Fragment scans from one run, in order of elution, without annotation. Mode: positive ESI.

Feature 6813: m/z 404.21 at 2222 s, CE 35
{"peaks": [[386.37, 12], [387.05, 100]]}

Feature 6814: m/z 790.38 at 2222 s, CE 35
{"peaks": [[403.79, 29], [482.29, 24], [577.57, 19], [578.63, 17], [627.68, 46], [628.52, 43], [693.32, 19], [717.02, 49], [746.43, 42], [747.34, 18], [753.27, 40], [771.32, 23], [772.20, 100], [773.50, 24]]}

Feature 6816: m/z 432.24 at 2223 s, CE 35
{"peaks": [[263.23, 3], [267.06, 4], [281.11, 8], [369.30, 6], [387.10, 100]]}

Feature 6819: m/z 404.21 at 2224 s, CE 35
{"peaks": [[386.38, 19], [387.01, 100]]}

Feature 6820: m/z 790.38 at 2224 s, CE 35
{"peaks": [[387.10, 73], [403.92, 49], [516.66, 14], [581.35, 12], [610.42, 30], [627.64, 23], [628.59, 31], [690.21, 12], [702.56, 12], [716.13, 12], [736.53, 11], [740.73, 23], [762.56, 26], [772.39, 100]]}

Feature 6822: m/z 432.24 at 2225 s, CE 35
{"peaks": [[263.22, 2], [267.08, 4], [281.11, 8], [369.16, 5], [387.10, 100]]}

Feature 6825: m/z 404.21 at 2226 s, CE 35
{"peaks": [[386.93, 100]]}

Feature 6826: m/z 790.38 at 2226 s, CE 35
{"peaks": [[311.27, 28], [369.52, 56], [439.62, 42], [445.22, 19], [464.39, 36], [478.46, 20], [524.62, 30], [544.78, 22], [610.67, 38], [627.24, 78], [702.92, 31], [716.12, 26], [771.85, 100], [772.65, 18]]}

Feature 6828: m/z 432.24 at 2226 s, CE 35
{"peaks": [[263.18, 3], [267.04, 4], [281.10, 8], [369.19, 6], [387.05, 100]]}

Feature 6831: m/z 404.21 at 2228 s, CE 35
{"peaks": [[386.96, 100]]}

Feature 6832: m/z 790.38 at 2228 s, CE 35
{"peaks": [[253.27, 14], [372.01, 15], [386.85, 17], [398.02, 15], [404.06, 100], [406.58, 13], [533.22, 24], [594.63, 13], [611.65, 19], [628.35, 41], [632.21, 20], [693.47, 20], [740.45, 19], [772.33, 71]]}

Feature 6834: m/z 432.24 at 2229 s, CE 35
{"peaks": [[263.07, 3], [267.16, 4], [281.02, 8], [369.14, 6], [387.05, 100]]}

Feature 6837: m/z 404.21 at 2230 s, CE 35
{"peaks": [[386.97, 100]]}

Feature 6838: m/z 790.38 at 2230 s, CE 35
{"peaks": [[299.39, 32], [386.76, 40], [404.10, 59], [610.74, 25], [627.39, 100], [628.70, 40], [639.63, 71], [647.52, 33], [694.08, 29], [711.59, 35], [745.56, 44], [761.09, 50], [771.74, 92], [772.47, 80]]}

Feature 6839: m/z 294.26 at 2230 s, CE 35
{"peaks": [[249.08, 100]]}

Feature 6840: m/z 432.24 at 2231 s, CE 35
{"peaks": [[263.08, 3], [267.06, 5], [281.01, 8], [369.27, 6], [387.07, 100]]}

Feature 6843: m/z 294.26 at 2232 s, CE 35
{"peaks": [[249.02, 100]]}

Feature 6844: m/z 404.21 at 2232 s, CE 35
{"peaks": [[386.98, 100]]}

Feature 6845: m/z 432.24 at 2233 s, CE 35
{"peaks": [[263.24, 2], [267.15, 3], [281.11, 8], [369.17, 6], [387.08, 100]]}

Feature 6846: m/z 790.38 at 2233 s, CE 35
{"peaks": [[254.37, 10], [387.28, 17], [610.45, 11], [619.54, 11], [626.79, 14], [628.22, 52], [637.00, 12], [674.53, 16], [753.98, 18], [754.72, 13], [761.23, 13], [766.88, 20], [771.67, 48], [772.47, 100]]}

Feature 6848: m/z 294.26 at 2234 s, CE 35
{"peaks": [[173.03, 3], [249.05, 100], [250.07, 9], [277.24, 3]]}

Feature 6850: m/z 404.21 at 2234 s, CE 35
{"peaks": [[386.41, 17], [387.06, 100]]}

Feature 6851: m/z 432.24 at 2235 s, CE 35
{"peaks": [[263.06, 3], [267.17, 4], [281.11, 8], [369.27, 6], [387.05, 100]]}

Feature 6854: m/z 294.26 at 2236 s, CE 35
{"peaks": [[173.22, 2], [249.05, 100], [250.12, 2]]}

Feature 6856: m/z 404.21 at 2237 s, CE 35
{"peaks": [[386.95, 100]]}

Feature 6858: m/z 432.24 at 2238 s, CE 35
{"peaks": [[263.16, 2], [267.19, 4], [281.12, 7], [369.13, 6], [387.10, 100]]}

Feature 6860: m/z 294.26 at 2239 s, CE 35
{"peaks": [[173.08, 2], [249.04, 100], [250.02, 8], [277.19, 3]]}

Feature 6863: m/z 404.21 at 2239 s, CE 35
{"peaks": [[386.45, 15], [387.08, 100]]}

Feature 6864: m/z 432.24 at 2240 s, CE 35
{"peaks": [[263.09, 4], [267.12, 5], [281.06, 7], [369.10, 8], [386.54, 9], [387.17, 100]]}

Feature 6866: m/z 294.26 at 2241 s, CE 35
{"peaks": [[173.05, 2], [249.07, 100]]}

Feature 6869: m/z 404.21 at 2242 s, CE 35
{"peaks": [[385.53, 2], [386.98, 100]]}

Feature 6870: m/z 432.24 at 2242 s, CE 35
{"peaks": [[267.16, 4], [281.11, 8], [369.21, 7], [387.08, 100]]}

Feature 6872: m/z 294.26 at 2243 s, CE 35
{"peaks": [[173.21, 2], [249.06, 100], [250.22, 7], [261.21, 2], [275.21, 2], [277.17, 2]]}

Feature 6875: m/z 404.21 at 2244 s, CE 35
{"peaks": [[386.44, 20], [387.15, 100]]}

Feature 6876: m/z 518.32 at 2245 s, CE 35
{"peaks": [[184.06, 100], [500.29, 71]]}

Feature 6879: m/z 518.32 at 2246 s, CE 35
{"peaks": [[184.06, 100], [500.27, 72]]}

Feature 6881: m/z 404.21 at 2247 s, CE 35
{"peaks": [[341.00, 3], [385.13, 3], [386.29, 12], [387.03, 100], [395.42, 2]]}

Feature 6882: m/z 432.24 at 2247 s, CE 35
{"peaks": [[267.12, 4], [281.04, 6], [285.21, 2], [369.20, 8], [386.47, 14], [387.08, 100], [414.24, 3], [415.19, 2]]}

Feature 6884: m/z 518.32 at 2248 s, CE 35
{"peaks": [[184.09, 100], [185.11, 4], [499.43, 3], [500.36, 61], [501.41, 14]]}

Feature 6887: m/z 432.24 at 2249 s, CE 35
{"peaks": [[267.12, 5], [280.99, 6], [344.27, 2], [369.29, 5], [387.03, 100], [414.29, 6], [415.28, 2]]}

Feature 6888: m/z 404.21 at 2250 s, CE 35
{"peaks": [[322.99, 2], [340.64, 2], [341.32, 3], [359.10, 2], [369.22, 4], [385.73, 5], [386.35, 14], [387.00, 100]]}

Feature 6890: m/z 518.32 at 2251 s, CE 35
{"peaks": [[184.09, 100], [185.10, 4], [500.33, 63], [501.38, 14]]}

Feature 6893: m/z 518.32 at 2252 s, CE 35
{"peaks": [[184.11, 100], [185.21, 16], [280.97, 7], [421.51, 6], [438.22, 2], [483.61, 2], [500.40, 39], [501.51, 59]]}

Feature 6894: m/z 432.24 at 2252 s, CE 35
{"peaks": [[267.03, 4], [281.11, 6], [343.92, 2], [369.14, 10], [387.05, 100], [397.21, 2], [414.10, 6], [415.05, 4]]}

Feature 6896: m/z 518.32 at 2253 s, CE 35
{"peaks": [[184.08, 100], [185.20, 4], [421.43, 4], [499.41, 9], [500.39, 64], [501.39, 18]]}

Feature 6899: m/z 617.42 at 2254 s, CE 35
{"peaks": [[203.20, 4], [221.11, 8], [223.19, 3], [225.19, 5], [299.30, 3], [364.31, 5], [377.14, 3], [391.44, 3], [480.20, 4], [511.30, 3], [525.33, 100], [563.42, 6], [581.44, 11], [599.32, 57]]}

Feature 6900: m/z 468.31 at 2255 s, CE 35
{"peaks": [[184.11, 28], [432.21, 3], [450.35, 100]]}

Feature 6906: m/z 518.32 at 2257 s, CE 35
{"peaks": [[184.12, 100], [436.86, 5], [454.74, 3], [458.53, 2], [496.27, 2], [499.24, 6], [500.33, 91], [501.42, 3]]}

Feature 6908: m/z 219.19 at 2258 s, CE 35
{"peaks": [[78.08, 1], [92.01, 2], [103.14, 1], [145.08, 1], [161.16, 3], [162.08, 1], [163.16, 9], [174.16, 1], [177.11, 1], [178.17, 1], [191.16, 7], [192.27, 1], [201.12, 2], [219.25, 100]]}

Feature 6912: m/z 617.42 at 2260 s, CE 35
{"peaks": [[197.18, 5], [207.06, 8], [209.24, 5], [221.23, 17], [225.25, 6], [433.23, 5], [479.94, 5], [525.36, 99], [536.30, 6], [543.46, 6], [571.35, 6], [581.38, 20], [599.36, 100], [607.77, 8]]}

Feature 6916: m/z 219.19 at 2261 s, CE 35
{"peaks": [[78.08, 20], [92.08, 23], [146.26, 22], [148.13, 12], [161.08, 15], [162.11, 49], [163.14, 50], [164.16, 92], [174.09, 12], [178.14, 13], [191.25, 21], [192.21, 100], [199.27, 19], [202.15, 47]]}

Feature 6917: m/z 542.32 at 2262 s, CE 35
{"peaks": [[184.19, 100], [276.19, 2], [461.21, 3], [479.10, 3], [506.43, 3], [524.35, 99], [525.43, 2], [533.24, 9]]}

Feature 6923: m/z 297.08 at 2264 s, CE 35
{"peaks": [[251.03, 2], [278.75, 3], [279.36, 8], [281.11, 100]]}

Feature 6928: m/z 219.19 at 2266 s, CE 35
{"peaks": [[78.03, 20], [91.96, 29], [146.25, 14], [148.13, 15], [162.16, 47], [163.19, 72], [164.29, 100], [174.10, 17], [176.11, 11], [178.16, 12], [191.20, 28], [192.18, 73], [199.53, 19], [202.06, 45]]}

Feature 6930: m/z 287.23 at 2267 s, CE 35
{"peaks": [[86.14, 28], [130.12, 16], [132.19, 41], [182.11, 28], [200.10, 57], [213.19, 12], [227.11, 13], [228.18, 12], [229.31, 13], [241.26, 44], [259.20, 10], [269.18, 95], [277.77, 100], [287.05, 24]]}

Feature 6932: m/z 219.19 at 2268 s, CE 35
{"peaks": [[78.08, 2], [92.02, 2], [161.21, 3], [162.11, 1], [163.16, 11], [164.19, 1], [173.20, 1], [175.20, 1], [177.17, 2], [191.27, 6], [192.15, 1], [201.21, 3], [203.16, 1], [219.24, 100]]}

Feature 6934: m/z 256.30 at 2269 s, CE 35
{"peaks": [[85.09, 1], [238.19, 1], [256.31, 100]]}

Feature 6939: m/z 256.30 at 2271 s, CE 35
{"peaks": [[85.06, 1], [238.17, 1], [256.32, 100]]}

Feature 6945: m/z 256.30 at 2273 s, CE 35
{"peaks": [[85.07, 2], [124.15, 1], [137.13, 1], [151.84, 1], [158.18, 1], [181.09, 1], [200.00, 1], [210.21, 1], [220.15, 1], [224.16, 1], [228.23, 1], [238.27, 1], [239.00, 1], [256.34, 100]]}

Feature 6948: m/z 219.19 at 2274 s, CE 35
{"peaks": [[77.90, 3], [91.99, 3], [133.13, 2], [159.15, 2], [161.08, 6], [163.07, 18], [173.05, 2], [175.19, 2], [177.20, 4], [190.48, 1], [191.21, 10], [201.07, 7], [203.27, 6], [219.21, 100]]}

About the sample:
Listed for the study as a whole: Physcomitrium patens, blank sample
Mass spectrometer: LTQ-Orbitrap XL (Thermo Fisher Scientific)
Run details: treatment: control; tissue: gametophore; strain: Gransden
Study: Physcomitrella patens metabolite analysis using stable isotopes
